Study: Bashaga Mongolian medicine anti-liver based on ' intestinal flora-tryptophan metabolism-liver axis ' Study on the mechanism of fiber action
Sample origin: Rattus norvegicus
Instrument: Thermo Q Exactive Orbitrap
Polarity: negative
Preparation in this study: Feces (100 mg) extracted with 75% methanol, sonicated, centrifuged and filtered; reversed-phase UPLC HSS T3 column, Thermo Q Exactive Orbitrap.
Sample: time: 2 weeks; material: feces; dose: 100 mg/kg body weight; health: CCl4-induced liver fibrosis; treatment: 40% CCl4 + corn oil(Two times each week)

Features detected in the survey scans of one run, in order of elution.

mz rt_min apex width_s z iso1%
216.0872 3.09 1.6e5 32 - -
191.0377 3.09 1.5e5 11 - -
249.0437 3.09 1.2e5 32 - -
228.0874 3.09 1.1e5 26 - -
240.0512 3.09 1.0e5 11 - -
365.0907 3.09 9.9e4 34 - -
363.0758 3.09 9.1e4 13 - -
293.1509 3.09 9.0e4 17 - -
317.1244 3.09 8.9e4 22 - -
202.1080 3.09 7.2e4 9 - -
302.1721 3.09 7.0e4 15 - -
338.0891 3.09 5.9e4 11 - -
268.0830 3.09 5.9e4 9 - -
261.0619 3.09 5.6e4 23 - -
287.0230 3.09 4.6e4 17 - -
118.9315 3.09 4.4e4 19 - -
212.0923 3.09 3.7e4 9 - -
267.0909 3.13 6.0e5 11 - -
293.0702 3.13 3.9e5 11 - -
303.1560 3.13 3.8e5 15 - -
229.1554 3.13 3.0e5 13 - -
301.0942 3.13 3.0e5 9 - -
305.9710 3.13 2.9e5 9 - -
201.0221 3.13 2.9e5 9 - -
269.0779 3.13 1.6e5 11 - -
289.0388 3.13 1.6e5 24 - -
247.1184 3.13 1.5e5 19 - -
260.1140 3.13 1.4e5 13 - -
319.0492 3.13 1.4e5 21 - -
234.0402 3.13 1.4e5 9 - -
229.0714 3.13 1.4e5 32 - -
193.0976 3.13 1.3e5 9 - -
148.0394 3.13 1.3e5 9 - -
319.1396 3.13 1.1e5 23 - -
333.0649 3.13 8.9e4 26 - -
311.1249 3.13 8.9e4 21 - -
261.0073 3.13 7.6e4 32 - -
159.0299 3.13 7.6e4 23 - -
246.0440 3.13 7.6e4 28 - -
290.0707 3.13 7.4e4 21 - -
274.0395 3.13 7.1e4 30 - -
367.1062 3.13 7.1e4 32 - -
225.0762 3.13 6.9e4 17 - -
285.1455 3.13 6.3e4 11 - -
284.1140 3.13 6.3e4 17 - -
307.9905 3.13 6.2e4 13 - -
286.0933 3.13 6.2e4 32 - -
411.0870 3.13 5.8e4 15 - -
331.0494 3.13 4.9e4 15 - -
349.1866 3.13 4.4e4 15 - -
310.0935 3.13 3.9e4 17 - -
116.9316 3.13 3.3e4 11 - -
228.0333 3.16 2.5e5 11 - -
124.0392 3.16 2.4e5 19 - -
297.0653 3.16 1.2e5 13 - -
150.0551 3.16 8.1e4 19 - -
166.0500 3.16 6.8e4 40 - -
276.0989 3.20 5.7e5 11 - -
273.0438 3.20 4.2e5 13 - -
268.0286 3.20 2.8e5 7 - -
323.1612 3.20 2.1e5 13 - -
198.0765 3.20 1.5e5 23 - -
243.0330 3.20 1.5e5 9 - -
283.0934 3.20 1.2e5 11 - -
282.0440 3.20 1.2e5 9 - -
519.1439 3.20 1.2e5 11 - -
215.0491 3.20 1.0e5 13 - -
230.0309 3.20 9.0e4 13 - -
303.1353 3.20 8.1e4 9 - -
179.0341 3.20 7.6e4 9 - -
210.0402 3.20 7.3e4 15 - -
331.0130 3.20 7.0e4 15 - -
350.0889 3.20 6.6e4 15 - -
169.0862 3.20 4.6e4 13 - -
203.0919 3.23 6.5e5 11 - -
115.0388 3.23 6.2e5 9 - -
321.1012 3.23 4.7e5 17 1 29
175.0967 3.23 4.3e5 9 - -
187.0604 3.23 4.0e5 13 - -
241.0714 3.23 3.7e5 13 - -
145.0496 3.23 2.8e5 9 - -
341.0623 3.23 2.6e5 9 - -
269.0238 3.23 2.5e5 9 - -
259.0281 3.23 2.2e5 15 - -
291.1812 3.23 1.7e5 34 - -
332.0777 3.23 1.6e5 11 - -
286.1771 3.23 1.3e5 9 - -
337.0403 3.23 1.0e5 15 - -
377.9927 3.23 8.8e4 9 - -
374.1245 3.23 8.4e4 11 - -
185.0812 3.23 7.6e4 22 - -
243.8991 3.23 7.1e4 13 - -
311.1690 3.23 6.3e4 13 - -
224.0197 3.23 6.1e4 13 - -
255.0620 3.23 6.0e4 38 - -
335.2075 3.23 5.9e4 15 - -
230.9964 3.23 5.9e4 11 - -
248.0722 3.23 5.5e4 22 - -
348.1226 3.27 1.8e5 11 - -
385.1068 3.27 1.2e5 11 - -
